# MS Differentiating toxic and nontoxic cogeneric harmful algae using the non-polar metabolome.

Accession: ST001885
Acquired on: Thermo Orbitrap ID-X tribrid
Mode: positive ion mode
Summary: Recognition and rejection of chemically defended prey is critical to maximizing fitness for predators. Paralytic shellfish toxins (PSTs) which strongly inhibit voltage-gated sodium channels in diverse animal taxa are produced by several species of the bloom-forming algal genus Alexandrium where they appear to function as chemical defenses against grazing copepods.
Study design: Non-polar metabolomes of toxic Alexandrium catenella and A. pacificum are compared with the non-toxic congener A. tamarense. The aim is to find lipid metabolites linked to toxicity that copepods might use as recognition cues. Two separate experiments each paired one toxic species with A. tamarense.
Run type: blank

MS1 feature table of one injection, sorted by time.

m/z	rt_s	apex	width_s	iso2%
684.489	123	1.4e5	3	-
530.420	123	1.2e5	2	-
602.426	123	8.2e4	6	-
430.353	123	7.9e4	7	-
644.476	123	7.6e4	6	-
540.903	123	7.5e4	5	-
646.453	123	7.2e4	6	-
540.411	123	6.8e4	6	-
496.384	123	5.7e4	5	-
500.431	123	5.6e4	9	-
954.672	123	5.5e4	3	-
530.405	124	2.4e5	4	-
450.277	124	2.0e5	2	-
377.326	124	1.9e5	2	-
554.463	124	1.4e5	6	-
500.395	124	1.4e5	4	-
251.047	124	1.3e5	3	-
572.395	124	9.8e4	2	-
554.478	124	9.6e4	6	-
408.230	124	9.3e4	3	-
673.497	124	8.8e4	5	-
515.442	124	8.6e4	20	-
480.441	124	8.3e4	3	-
507.272	124	8.3e4	3	-
225.209	124	7.3e4	6	-
468.290	124	6.9e4	2	-
472.400	124	6.2e4	9	-
558.436	124	5.3e4	2	-
455.421	124	5.2e4	12	-
502.316	124	1.8e5	3	-
485.290	124	1.4e5	3	-
421.352	124	1.2e5	6	-
456.368	124	9.4e4	7	-
466.425	124	8.1e4	7	-
910.646	124	8.0e4	4	-
562.306	124	7.1e4	2	-
588.410	124	6.9e4	3	-
576.322	124	6.2e4	2	-
676.500	125	2.5e5	3	-
1136.824	125	2.1e5	3	-
640.463	125	1.6e5	4	-
472.447	125	1.5e5	2	-
866.620	125	1.2e5	3	-
636.461	125	1.1e5	4	-
487.361	125	9.5e4	6	-
486.463	125	7.6e4	2	-
368.316	125	7.5e4	6	-
384.311	125	6.9e4	7	-
478.447	125	5.9e4	7	-
205.086	125	5.5e4	21	-
432.238	125	5.0e4	12	-
385.343	125	4.2e5	3	-
800.604	125	3.7e5	2	-
814.619	125	2.6e5	2	-
577.429	125	2.6e5	4	-
443.334	125	1.6e5	5	-
486.423	125	1.6e5	3	-
472.363	125	1.5e5	6	-
399.308	125	1.4e5	6	-
325.358	125	1.2e5	3	-
484.411	125	1.0e5	4	-
428.316	125	9.6e4	3	-
436.400	125	9.2e4	8	-
1143.795	125	7.7e4	3	-
703.020	125	5.2e4	4	-
750.559	125	5.1e4	4	-
520.355	126	4.6e5	3	-
649.507	126	3.7e5	4	-
663.523	126	3.5e5	4	-
377.326	126	3.3e5	4	-
576.418	126	2.9e5	3	-
569.573	126	2.0e5	2	-
355.282	126	1.9e5	4	-
677.538	126	1.7e5	2	-
1064.767	126	1.5e5	3	-
541.400	126	1.5e5	4	-
822.594	126	1.5e5	3	-
492.324	126	1.2e5	3	-
508.457	126	1.1e5	7	-
561.414	126	9.8e4	3	-
340.369	126	9.3e4	3	-
429.261	126	8.0e4	6	-
412.342	126	7.0e4	5	-
528.862	126	6.8e4	3	-
407.283	126	5.7e4	7	-
540.426	126	5.1e4	13	-
386.411	126	5.4e5	3	-
378.358	126	4.3e5	6	-
632.473	126	2.5e5	4	-
596.437	126	2.3e5	3	-
307.272	126	2.1e5	3	-
350.327	126	2.0e5	4	-
366.384	126	1.8e5	3	-
452.337	126	1.7e5	3	-
614.447	126	1.7e5	5	-
473.395	126	1.5e5	13	-
414.298	126	1.3e5	2	-
702.518	126	1.2e5	3	-
480.426	126	1.0e5	3	-
906.636	126	9.1e4	3	-
540.462	126	7.7e4	24	-
730.568	126	7.6e4	4	-
326.305	126	5.6e4	9	-
532.352	126	5.3e4	4	-
383.331	126	5.1e4	12	-
876.801	126	5.0e4	6	-
496.421	127	3.7e5	4	-
635.467	127	3.6e5	2	-
658.542	127	2.8e5	4	-
333.300	127	2.3e5	6	-
540.447	127	2.2e5	6	-
676.553	127	1.8e5	2	-
416.373	127	1.4e5	8	-
554.389	127	1.1e5	3	-
968.665	127	1.0e5	3	-
392.314	127	9.8e4	6	-
708.457	127	9.6e4	2	-
513.303	127	7.9e4	2	-
355.332	127	7.0e4	6	-
718.600	127	5.5e4	2	-
606.450	128	2.9e5	3	-
391.284	128	2.7e5	18	-
407.337	128	2.3e5	3	-
862.610	128	2.0e5	3	-
778.568	128	1.9e5	4	-
584.473	128	1.9e5	4	-
309.326	128	1.9e5	2	-
415.389	128	1.7e5	12	-
429.319	128	1.6e5	3	-
691.368	128	1.5e5	3	-
455.414	128	1.3e5	3	-
494.442	128	1.3e5	3	-
413.266	128	1.2e5	3	-
323.342	128	1.1e5	3	-
664.430	128	1.0e5	3	-
672.526	128	9.2e4	11	-
501.369	128	8.4e4	3	-
620.404	128	8.0e4	3	-
473.345	128	5.8e4	3	-
716.552	128	5.7e4	5	-
556.457	128	5.6e4	14	-
470.420	128	5.5e4	21	-
336.326	128	4.6e5	4	-
365.248	128	3.8e5	3	-
818.584	128	3.6e5	3	15
376.319	128	2.8e5	3	-
406.280	128	2.5e5	33	-
464.431	128	2.4e5	6	-
468.441	128	2.4e5	4	-
356.114	128	2.2e5	3	-
1000.657	128	2.2e5	2	-
1194.866	128	1.9e5	3	-
643.468	128	1.9e5	3	-
552.411	128	1.5e5	3	-
628.500	128	1.2e5	5	-
665.482	128	1.2e5	4	-
420.405	128	9.2e4	5	-
553.256	128	8.2e4	3	-
398.374	128	6.2e4	4	-
385.292	129	5.3e5	3	-
450.415	129	5.2e5	3	-
456.069	129	3.5e5	3	-
734.542	129	2.1e5	3	-
588.447	129	2.1e5	3	-
880.612	129	1.9e5	3	-
482.457	129	1.8e5	4	-
575.312	129	1.7e5	3	-
604.363	129	1.7e5	3	-
426.394	129	1.5e5	4	-
504.426	129	1.2e5	3	-
386.378	129	1.1e5	3	-
1014.672	129	1.1e5	2	-
526.408	129	1.1e5	3	-
450.321	129	1.1e5	7	-
605.367	129	1.1e5	3	-
570.421	129	1.1e5	4	-
1122.808	129	1.0e5	4	-
924.639	129	9.7e4	3	-
589.327	129	8.6e4	3	-
631.377	129	7.3e4	3	-
457.436	129	7.2e4	18	-
493.372	129	6.7e4	5	-
596.489	129	5.7e4	15	-
758.563	129	5.3e4	2	-
406.389	129	4.5e5	3	-
551.457	129	1.7e5	2	-
456.230	129	1.5e5	4	-
411.172	129	1.3e5	5	-
413.392	129	1.3e5	4	-
456.405	129	1.2e5	9	-
381.336	129	1.1e5	3	-
573.324	129	1.1e5	3	-
646.413	129	8.0e4	3	-
392.374	129	7.0e4	5	-
492.389	129	6.1e4	5	-
468.145	130	2.8e5	3	-
674.445	130	2.6e5	3	-
374.303	130	2.2e5	5	-
1252.908	130	1.4e5	3	-
694.502	130	1.0e5	3	-
